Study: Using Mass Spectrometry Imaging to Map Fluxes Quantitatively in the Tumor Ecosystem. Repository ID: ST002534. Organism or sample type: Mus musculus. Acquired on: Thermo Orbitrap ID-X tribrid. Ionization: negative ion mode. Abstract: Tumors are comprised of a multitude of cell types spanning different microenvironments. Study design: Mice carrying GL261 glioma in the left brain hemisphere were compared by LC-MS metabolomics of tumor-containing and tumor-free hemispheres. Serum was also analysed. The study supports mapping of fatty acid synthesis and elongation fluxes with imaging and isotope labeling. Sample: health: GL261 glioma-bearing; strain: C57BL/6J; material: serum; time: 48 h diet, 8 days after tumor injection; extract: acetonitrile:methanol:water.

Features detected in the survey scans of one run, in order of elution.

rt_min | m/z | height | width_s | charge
2.80 | 298.958 | 1.4e5 | 17 | 1
2.80 | 227.203 | 1.4e5 | 55 | -
2.80 | 129.039 | 1.2e5 | 24 | -
2.80 | 112.052 | 1.2e5 | 11 | -
2.80 | 131.046 | 9.1e4 | 24 | 1
2.80 | 137.967 | 1.4e4 | 134 | -
2.80 | 185.155 | 1.1e4 | 76 | -
2.80 | 157.018 | 1.1e4 | 9 | -
2.80 | 167.066 | 7.2e3 | 11 | -
2.80 | 158.022 | 6.3e3 | 17 | -
2.80 | 454.913 | 6.2e3 | 21 | -
2.80 | 306.945 | 5.2e3 | 15 | -
2.80 | 78.959 | 5.2e3 | 15 | -
2.80 | 163.076 | 5.1e3 | 95 | -
2.80 | 384.921 | 4.1e3 | 21 | -
2.80 | 219.175 | 3.1e3 | 43 | -
2.84 | 249.008 | 8.7e3 | 17 | -
2.84 | 157.089 | 6.4e3 | 97 | -
2.84 | 305.011 | 6.2e3 | 30 | -
2.84 | 299.956 | 4.9e3 | 24 | -
2.84 | 158.128 | 3.8e3 | 83 | -
2.84 | 172.142 | 3.3e3 | 126 | -
2.84 | 154.087 | 2.7e3 | 49 | -
2.84 | 214.835 | 2.7e3 | 45 | -
2.87 | 96.978 | 3.5e4 | 49 | -
2.87 | 225.163 | 4.7e3 | 99 | -
2.87 | 106.982 | 4.6e3 | 30 | -
2.87 | 242.223 | 4.5e3 | 87 | -
2.87 | 336.080 | 2.9e3 | 19 | -
2.91 | 91.040 | 6.7e4 | 11 | -
2.91 | 119.035 | 2.6e4 | 19 | -
2.91 | 302.001 | 2.5e4 | 28 | 1
2.91 | 125.900 | 9.9e3 | 19 | -
2.91 | 255.242 | 9.6e3 | 130 | -
2.91 | 78.967 | 8.2e3 | 55 | -
2.91 | 115.040 | 8.0e3 | 53 | -
2.91 | 99.045 | 6.6e3 | 30 | -
2.91 | 204.030 | 5.4e3 | 13 | -
2.91 | 159.920 | 4.5e3 | 145 | -
2.91 | 172.962 | 4.4e3 | 41 | -
2.91 | 204.032 | 3.3e3 | 13 | -
2.91 | 163.078 | 3.0e3 | 57 | -
2.91 | 145.051 | 2.9e3 | 72 | -
2.95 | 94.050 | 5.7e4 | 13 | -
2.95 | 101.061 | 2.0e4 | 60 | -
2.95 | 182.990 | 1.2e4 | 72 | -
2.95 | 304.007 | 8.5e3 | 28 | 1
2.95 | 379.979 | 5.3e3 | 26 | -
2.95 | 143.035 | 4.9e3 | 13 | -
2.95 | 128.039 | 4.8e3 | 19 | -
2.95 | 235.170 | 4.7e3 | 122 | -
2.95 | 214.833 | 4.6e3 | 61 | -
2.95 | 294.890 | 2.8e3 | 30 | -
2.95 | 144.030 | 2.7e3 | 17 | -
2.98 | 80.917 | 7.3e4 | 9 | -
2.98 | 93.002 | 3.9e4 | 51 | -
2.98 | 194.906 | 3.7e4 | 51 | -
2.98 | 83.025 | 3.3e4 | 53 | -
2.98 | 85.030 | 3.0e4 | 49 | -
2.98 | 129.056 | 2.6e4 | 55 | -
2.98 | 116.929 | 2.3e4 | 62 | -
2.98 | 119.036 | 1.8e4 | 13 | -
2.98 | 121.029 | 1.1e4 | 126 | -
2.98 | 115.076 | 1.1e4 | 43 | -
2.98 | 185.157 | 7.3e3 | 91 | -
2.98 | 255.225 | 7.0e3 | 17 | -
2.98 | 123.048 | 6.2e3 | 19 | -
2.98 | 196.073 | 5.1e3 | 30 | -
2.98 | 459.328 | 4.4e3 | 97 | -
2.98 | 101.025 | 4.4e3 | 51 | -
2.98 | 89.027 | 3.8e3 | 30 | -
2.98 | 215.092 | 3.6e3 | 97 | -
2.98 | 127.949 | 3.3e3 | 9 | -
2.98 | 149.061 | 2.9e3 | 108 | -
2.98 | 187.099 | 2.8e3 | 97 | -
3.02 | 95.980 | 7.2e4 | 51 | -
3.02 | 75.009 | 6.3e4 | 13 | -
3.02 | 91.023 | 1.1e4 | 11 | -
3.02 | 171.068 | 8.6e3 | 17 | -
3.02 | 135.068 | 7.0e3 | 11 | -
3.02 | 73.030 | 5.9e3 | 30 | -
3.02 | 236.108 | 4.5e3 | 174 | -
3.02 | 317.018 | 4.1e3 | 13 | -
3.02 | 213.150 | 3.5e3 | 87 | -
3.02 | 239.060 | 3.4e3 | 49 | -
3.02 | 237.150 | 2.9e3 | 83 | -
3.05 | 171.139 | 3.9e4 | 80 | 1
3.05 | 135.066 | 1.9e4 | 13 | -
3.05 | 146.046 | 1.8e4 | 19 | 1
3.05 | 171.066 | 1.6e4 | 13 | -
3.05 | 369.061 | 5.4e3 | 13 | -
3.05 | 193.082 | 5.1e3 | 32 | -
3.05 | 306.061 | 4.1e3 | 17 | -
3.05 | 77.015 | 3.3e3 | 15 | -
3.05 | 127.076 | 3.2e3 | 19 | -
3.05 | 137.024 | 3.2e3 | 11 | -
3.05 | 149.056 | 3.0e3 | 17 | -
3.05 | 195.088 | 3.0e3 | 9 | -
3.09 | 381.007 | 7.9e3 | 15 | -
3.09 | 306.058 | 6.2e3 | 13 | -
3.09 | 121.031 | 5.5e3 | 62 | -
3.09 | 372.106 | 5.3e3 | 15 | -
3.09 | 196.075 | 3.4e3 | 44 | -
3.09 | 241.108 | 2.8e3 | 68 | -
3.09 | 265.045 | 2.8e3 | 9 | -
3.09 | 333.156 | 2.8e3 | 80 | -
3.12 | 111.021 | 1.4e5 | 9 | 1
3.12 | 249.085 | 1.1e4 | 19 | -
3.12 | 246.072 | 9.6e3 | 17 | -
3.12 | 250.086 | 8.9e3 | 19 | -
3.12 | 189.042 | 8.4e3 | 23 | -
3.12 | 250.088 | 7.6e3 | 17 | -
3.12 | 247.078 | 7.6e3 | 15 | -
3.12 | 195.061 | 6.7e3 | 23 | -
3.12 | 165.019 | 6.2e3 | 11 | -
3.12 | 146.047 | 6.1e3 | 28 | -
3.12 | 114.030 | 5.1e3 | 13 | -
3.12 | 251.092 | 4.6e3 | 13 | -
3.12 | 167.035 | 3.9e3 | 11 | -
3.12 | 252.094 | 3.8e3 | 15 | -
3.12 | 223.029 | 3.0e3 | 62 | -
3.12 | 270.252 | 2.8e3 | 70 | -
3.16 | 248.080 | 2.2e4 | 19 | -
3.16 | 249.082 | 1.9e4 | 13 | -
3.16 | 189.041 | 1.3e4 | 23 | -
3.16 | 244.066 | 1.1e4 | 19 | -
3.16 | 247.076 | 1.1e4 | 17 | -
3.16 | 425.014 | 9.6e3 | 17 | -
3.16 | 246.075 | 6.2e3 | 19 | -
3.16 | 251.089 | 6.1e3 | 15 | -
3.16 | 165.021 | 4.6e3 | 11 | -
3.16 | 195.063 | 4.2e3 | 21 | -
3.19 | 111.020 | 1.0e5 | 13 | 1
3.19 | 331.007 | 3.6e4 | 13 | -
3.19 | 329.009 | 3.6e4 | 15 | -
3.19 | 328.006 | 3.4e4 | 13 | -
3.19 | 330.004 | 3.2e4 | 15 | -
3.19 | 329.001 | 2.6e4 | 13 | -
3.19 | 327.002 | 2.3e4 | 15 | -
3.19 | 332.010 | 2.2e4 | 13 | -
3.19 | 330.013 | 1.8e4 | 15 | -
3.19 | 327.997 | 1.6e4 | 15 | -
3.19 | 325.999 | 1.5e4 | 15 | -
3.19 | 326.993 | 1.4e4 | 13 | -
3.19 | 379.101 | 1.2e4 | 13 | -
3.19 | 333.014 | 1.2e4 | 15 | -
3.19 | 331.016 | 8.6e3 | 15 | -
3.19 | 334.017 | 4.7e3 | 13 | -
3.19 | 356.859 | 4.4e3 | 19 | -
3.19 | 435.837 | 3.8e3 | 21 | -
3.19 | 193.084 | 3.5e3 | 38 | -
3.19 | 227.970 | 3.5e3 | 13 | -
3.19 | 473.284 | 3.1e3 | 92 | -
3.19 | 225.186 | 2.9e3 | 30 | -
3.23 | 222.765 | 3.9e4 | 23 | -
3.23 | 166.056 | 3.1e4 | 15 | -
3.23 | 178.844 | 2.3e4 | 15 | -
3.23 | 180.842 | 2.2e4 | 15 | -
3.23 | 301.683 | 1.5e4 | 25 | -
3.23 | 178.846 | 1.2e4 | 13 | -
3.23 | 248.082 | 1.2e4 | 15 | -
3.23 | 305.680 | 9.8e3 | 25 | -
3.23 | 254.934 | 4.8e3 | 17 | -
3.23 | 187.072 | 4.7e3 | 17 | -
3.23 | 205.162 | 4.5e3 | 95 | -
3.23 | 252.935 | 3.9e3 | 11 | -
3.26 | 92.026 | 1.4e5 | 15 | 1
3.26 | 224.763 | 3.7e4 | 17 | -
3.26 | 293.052 | 1.9e4 | 15 | 1
3.26 | 180.844 | 1.4e4 | 15 | -
3.26 | 301.686 | 9.7e3 | 30 | -
3.26 | 128.036 | 9.4e3 | 17 | -
3.26 | 245.078 | 7.5e3 | 15 | -
3.26 | 434.836 | 7.5e3 | 36 | -
3.26 | 182.825 | 6.8e3 | 19 | -
3.26 | 216.955 | 6.7e3 | 13 | -
3.26 | 226.761 | 6.5e3 | 23 | -
3.26 | 436.834 | 6.2e3 | 46 | -
3.26 | 236.939 | 5.3e3 | 19 | -
3.26 | 531.257 | 5.2e3 | 40 | -
3.26 | 214.960 | 5.2e3 | 8 | -
3.26 | 216.958 | 5.0e3 | 11 | -
3.26 | 358.857 | 4.5e3 | 17 | -
3.26 | 238.940 | 4.3e3 | 13 | -
3.26 | 325.004 | 4.1e3 | 13 | -
3.26 | 373.103 | 4.1e3 | 25 | -
3.26 | 138.041 | 4.0e3 | 17 | -
3.26 | 238.937 | 3.8e3 | 17 | -
3.26 | 313.699 | 3.3e3 | 15 | -
3.26 | 226.763 | 3.0e3 | 25 | -
3.26 | 514.812 | 2.8e3 | 40 | -
3.30 | 303.682 | 2.2e4 | 25 | -
3.30 | 220.769 | 1.2e4 | 19 | -
3.30 | 346.120 | 8.7e3 | 17 | -
3.30 | 214.957 | 7.4e3 | 15 | -
3.30 | 308.997 | 7.4e3 | 19 | -
3.30 | 299.685 | 6.2e3 | 25 | -
3.30 | 305.682 | 5.8e3 | 25 | -
3.30 | 245.080 | 4.8e3 | 17 | -
3.30 | 182.827 | 4.6e3 | 17 | -
3.30 | 256.787 | 3.9e3 | 31 | -
3.30 | 246.992 | 2.8e3 | 8 | -
3.33 | 157.013 | 2.1e4 | 21 | -
3.33 | 220.767 | 1.4e4 | 29 | -
3.33 | 103.041 | 1.2e4 | 17 | -
3.33 | 253.886 | 8.5e3 | 42 | -
3.33 | 533.255 | 4.6e3 | 36 | -
3.33 | 201.822 | 4.3e3 | 29 | -
3.33 | 375.101 | 4.2e3 | 40 | -
3.33 | 315.694 | 3.7e3 | 25 | -
3.37 | 279.019 | 1.2e5 | 6 | -
3.37 | 410.837 | 6.9e3 | 36 | -
3.37 | 330.979 | 2.9e3 | 19 | -
3.41 | 91.023 | 1.4e5 | 8 | -
3.41 | 167.853 | 2.0e4 | 31 | -
3.41 | 171.141 | 1.4e4 | 63 | -
3.41 | 255.881 | 1.1e4 | 46 | -
3.41 | 255.226 | 1.1e4 | 25 | -
3.41 | 171.849 | 8.9e3 | 34 | -
3.41 | 256.784 | 7.9e3 | 31 | -
3.41 | 311.698 | 6.9e3 | 31 | -
3.41 | 116.934 | 6.8e3 | 42 | -
3.41 | 333.859 | 6.4e3 | 51 | -
3.41 | 310.905 | 5.6e3 | 10 | -
3.41 | 162.903 | 4.1e3 | 29 | -
3.41 | 189.079 | 2.8e3 | 36 | -
3.44 | 259.059 | 4.7e4 | 12 | 1
3.44 | 381.044 | 3.1e4 | 19 | 1
3.44 | 146.909 | 3.0e4 | 80 | -
3.44 | 199.097 | 2.4e4 | 10 | -
3.44 | 199.098 | 2.0e4 | 17 | -
3.44 | 272.998 | 1.7e4 | 15 | -
3.44 | 171.848 | 1.7e4 | 34 | -
3.44 | 258.782 | 1.5e4 | 34 | -
3.44 | 75.962 | 1.1e4 | 25 | -
3.44 | 199.099 | 1.1e4 | 19 | -
3.44 | 95.981 | 1.1e4 | 17 | -
3.44 | 292.892 | 1.1e4 | 29 | -
3.44 | 274.999 | 1.0e4 | 17 | -
3.44 | 167.067 | 9.4e3 | 15 | -
3.44 | 258.110 | 9.1e3 | 15 | -
3.44 | 194.075 | 8.9e3 | 15 | -
3.44 | 313.696 | 8.4e3 | 25 | -
3.44 | 331.861 | 8.3e3 | 34 | -
3.44 | 270.949 | 7.9e3 | 48 | -
3.44 | 260.780 | 7.9e3 | 34 | -
3.44 | 254.887 | 7.4e3 | 27 | -
3.44 | 297.153 | 6.9e3 | 120 | -
3.44 | 221.076 | 6.0e3 | 15 | -
3.44 | 278.015 | 5.9e3 | 17 | -
3.44 | 337.037 | 5.4e3 | 15 | -
3.44 | 161.046 | 5.2e3 | 25 | -
3.44 | 95.953 | 4.7e3 | 13 | -
3.44 | 194.942 | 4.2e3 | 15 | -
3.44 | 78.922 | 4.2e3 | 29 | -
3.44 | 292.005 | 3.9e3 | 40 | -
3.44 | 299.018 | 3.5e3 | 15 | -
3.44 | 416.874 | 3.2e3 | 34 | -
3.44 | 267.233 | 2.8e3 | 38 | -
3.44 | 137.975 | 2.8e3 | 40 | -
3.48 | 169.850 | 1.1e5 | 21 | -
3.48 | 198.089 | 6.8e4 | 12 | -
3.48 | 332.860 | 5.8e4 | 48 | -
3.48 | 167.852 | 4.1e4 | 36 | -
3.48 | 253.095 | 2.5e4 | 12 | -
3.48 | 356.996 | 2.4e4 | 17 | -
3.48 | 358.994 | 2.2e4 | 17 | -
3.48 | 167.066 | 2.2e4 | 12 | -
3.48 | 399.192 | 1.4e4 | 12 | -
3.48 | 274.996 | 1.3e4 | 17 | -
3.48 | 273.001 | 1.2e4 | 15 | -
3.48 | 200.095 | 1.1e4 | 15 | -
3.48 | 221.074 | 9.6e3 | 15 | -
3.48 | 253.884 | 9.1e3 | 42 | -
3.48 | 105.038 | 7.9e3 | 17 | -
3.48 | 459.021 | 7.9e3 | 17 | -
3.48 | 93.002 | 7.8e3 | 19 | -
3.48 | 245.100 | 7.5e3 | 15 | -
3.48 | 380.047 | 7.4e3 | 19 | -
3.48 | 258.112 | 6.6e3 | 15 | -
3.48 | 260.116 | 6.4e3 | 12 | -
3.48 | 407.177 | 6.1e3 | 12 | -
3.48 | 148.908 | 6.0e3 | 51 | -
3.48 | 408.839 | 6.0e3 | 48 | -
3.48 | 194.940 | 5.8e3 | 23 | -
3.48 | 393.171 | 5.7e3 | 8 | -
3.48 | 303.066 | 5.1e3 | 19 | -
3.48 | 441.011 | 5.0e3 | 17 | -
3.48 | 375.024 | 4.8e3 | 17 | -
3.48 | 280.013 | 4.8e3 | 13 | -
3.48 | 334.857 | 4.4e3 | 51 | -
3.48 | 460.970 | 4.1e3 | 17 | -
3.48 | 185.084 | 4.0e3 | 128 | -
3.48 | 462.968 | 3.9e3 | 17 | -
3.48 | 352.974 | 3.9e3 | 8 | -
3.48 | 74.991 | 3.8e3 | 44 | -
3.48 | 503.167 | 3.5e3 | 10 | -
3.48 | 309.700 | 3.3e3 | 19 | -
3.48 | 290.007 | 2.9e3 | 36 | -
3.48 | 235.173 | 2.9e3 | 89 | -
3.48 | 518.988 | 2.8e3 | 12 | -
3.51 | 253.093 | 2.5e4 | 17 | -
3.51 | 165.077 | 1.5e4 | 12 | -
3.51 | 245.097 | 1.1e4 | 15 | -
3.51 | 148.907 | 1.0e4 | 68 | -
3.51 | 114.937 | 9.4e3 | 69 | -
3.51 | 258.785 | 8.5e3 | 31 | -
3.51 | 155.947 | 6.5e3 | 25 | -
3.51 | 118.041 | 5.9e3 | 15 | -
3.51 | 260.783 | 5.8e3 | 23 | -
3.51 | 169.098 | 5.1e3 | 61 | -
3.51 | 358.151 | 4.6e3 | 8 | -
3.51 | 147.947 | 4.2e3 | 70 | -
3.51 | 350.976 | 3.8e3 | 10 | -
3.51 | 300.040 | 3.6e3 | 42 | -
3.51 | 239.140 | 3.5e3 | 174 | -
3.51 | 205.867 | 3.1e3 | 36 | -
3.51 | 203.869 | 3.0e3 | 17 | -
3.51 | 219.864 | 2.9e3 | 17 | -
3.51 | 223.028 | 2.8e3 | 19 | -
3.51 | 366.035 | 2.7e3 | 23 | -
3.54 | 364.172 | 2.4e4 | 12 | -
3.54 | 140.921 | 1.4e4 | 12 | -
3.54 | 147.047 | 1.2e4 | 23 | -
3.54 | 270.946 | 1.1e4 | 51 | -
3.54 | 278.967 | 5.0e3 | 29 | -
3.54 | 276.969 | 5.0e3 | 48 | -
3.54 | 96.985 | 3.8e3 | 23 | -
3.54 | 233.914 | 3.6e3 | 12 | -
3.54 | 333.004 | 3.6e3 | 17 | -
3.54 | 231.982 | 3.5e3 | 12 | -
3.54 | 155.071 | 3.3e3 | 56 | -
3.54 | 265.980 | 3.0e3 | 10 | -
3.54 | 536.999 | 2.9e3 | 12 | -
3.58 | 338.038 | 8.7e4 | 12 | 1
3.58 | 130.931 | 4.1e4 | 23 | -
3.58 | 78.920 | 3.5e4 | 10 | -
3.58 | 164.076 | 1.7e4 | 10 | -
3.58 | 336.014 | 8.3e3 | 17 | -
3.58 | 132.931 | 8.1e3 | 27 | -
3.58 | 360.019 | 7.5e3 | 15 | -
3.58 | 334.007 | 7.3e3 | 12 | -
3.58 | 386.154 | 6.4e3 | 10 | -
3.58 | 278.964 | 6.1e3 | 53 | -
3.58 | 416.015 | 5.8e3 | 15 | -
3.58 | 235.911 | 5.6e3 | 17 | -
3.58 | 267.748 | 5.6e3 | 21 | -
3.58 | 252.889 | 4.7e3 | 25 | -
3.58 | 235.914 | 4.6e3 | 19 | -
3.58 | 314.108 | 4.4e3 | 10 | -
3.58 | 375.160 | 4.3e3 | 10 | -
3.58 | 143.071 | 4.3e3 | 149 | -
3.58 | 312.101 | 3.6e3 | 8 | -
3.58 | 313.105 | 3.6e3 | 10 | -
3.58 | 330.998 | 3.4e3 | 38 | -
3.58 | 285.135 | 3.3e3 | 118 | -
3.58 | 237.909 | 3.2e3 | 17 | -
3.58 | 335.010 | 3.2e3 | 8 | -
3.58 | 413.991 | 3.1e3 | 10 | -
3.61 | 147.046 | 7.1e4 | 10 | 1
3.61 | 114.936 | 1.6e4 | 63 | -
3.61 | 125.901 | 1.1e4 | 15 | -
3.61 | 155.003 | 9.9e3 | 51 | -
3.61 | 351.133 | 8.5e3 | 13 | -
3.61 | 235.987 | 5.9e3 | 12 | -
3.61 | 233.988 | 4.8e3 | 17 | -
3.61 | 116.935 | 4.4e3 | 55 | -
3.61 | 333.862 | 4.4e3 | 19 | -
3.61 | 204.064 | 3.8e3 | 8 | -
3.61 | 233.979 | 3.7e3 | 15 | -
3.61 | 90.019 | 3.4e3 | 38 | -
3.61 | 267.978 | 3.3e3 | 8 | -
3.61 | 269.746 | 2.7e3 | 38 | -
3.65 | 91.022 | 1.3e5 | 42 | -
3.65 | 164.077 | 1.6e4 | 13 | -
3.65 | 193.074 | 1.4e4 | 15 | -
3.65 | 75.962 | 1.4e4 | 54 | -
3.65 | 132.929 | 1.2e4 | 40 | -
3.65 | 235.068 | 1.1e4 | 21 | -
3.65 | 164.078 | 8.7e3 | 13 | -
3.65 | 212.834 | 6.7e3 | 17 | -
3.65 | 235.071 | 6.4e3 | 23 | -
3.65 | 279.235 | 6.1e3 | 19 | -
3.65 | 212.837 | 4.7e3 | 17 | -
3.65 | 216.830 | 3.9e3 | 8 | -
3.65 | 237.066 | 3.5e3 | 21 | -
3.68 | 259.116 | 1.3e4 | 13 | -
3.68 | 235.953 | 1.2e4 | 21 | -
3.68 | 214.833 | 9.5e3 | 17 | -
3.68 | 223.798 | 7.0e3 | 13 | -
3.68 | 257.242 | 3.5e3 | 29 | -
3.72 | 166.055 | 9.1e4 | 38 | -
3.72 | 330.862 | 5.3e4 | 38 | -
3.72 | 235.956 | 7.7e3 | 29 | -
3.72 | 255.224 | 6.1e3 | 11 | -
3.72 | 276.934 | 4.3e3 | 17 | -
3.72 | 225.796 | 3.5e3 | 19 | -
3.72 | 258.924 | 3.3e3 | 25 | -
3.72 | 221.803 | 3.0e3 | 17 | -
3.72 | 398.863 | 2.9e3 | 40 | -
